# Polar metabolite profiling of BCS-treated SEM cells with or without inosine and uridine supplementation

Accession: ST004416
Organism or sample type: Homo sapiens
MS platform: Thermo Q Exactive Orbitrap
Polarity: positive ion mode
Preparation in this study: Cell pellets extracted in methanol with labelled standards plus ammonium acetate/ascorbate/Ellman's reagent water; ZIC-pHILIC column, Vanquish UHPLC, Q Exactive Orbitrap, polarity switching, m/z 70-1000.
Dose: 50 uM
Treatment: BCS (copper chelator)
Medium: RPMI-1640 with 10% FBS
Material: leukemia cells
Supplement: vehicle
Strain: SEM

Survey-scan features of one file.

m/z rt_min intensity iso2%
391.044 10.44 1.9e5 -
260.197 10.44 9.2e4 -
123.092 10.44 8.5e4 -
814.629 10.44 7.9e4 -
199.042 10.44 6.2e4 -
176.989 10.46 1.1e5 -
744.082 10.46 8.8e4 -
212.085 10.46 7.5e4 -
294.116 10.46 6.6e4 -
147.080 10.46 6.4e4 -
319.113 10.48 2.6e5 -
471.084 10.48 1.5e5 -
205.082 10.48 1.0e5 -
391.086 10.48 7.3e4 -
152.071 10.48 7.1e4 -
403.118 10.48 6.3e4 -
375.114 10.50 4.4e5 -
387.033 10.50 3.1e5 -
463.071 10.50 1.1e5 -
477.369 10.50 8.3e4 -
184.062 10.50 6.8e4 -
186.124 10.50 6.6e4 -
463.089 10.52 1.1e5 -
175.148 10.52 6.8e4 -
307.065 10.54 5.0e5 -
386.092 10.54 1.2e5 -
386.037 10.54 8.0e4 -
280.100 10.54 5.6e4 -
470.080 10.56 8.7e5 -
360.113 10.56 7.3e5 -
365.069 10.56 7.1e5 -
243.144 10.56 4.2e5 -
158.045 10.56 1.2e5 -
168.066 10.56 6.2e4 -
381.042 10.58 1.6e5 -
524.125 10.58 8.0e4 -
283.175 10.58 7.0e4 -
205.155 10.58 6.3e4 -
631.170 10.60 1.1e5 -
128.143 10.60 8.1e4 -
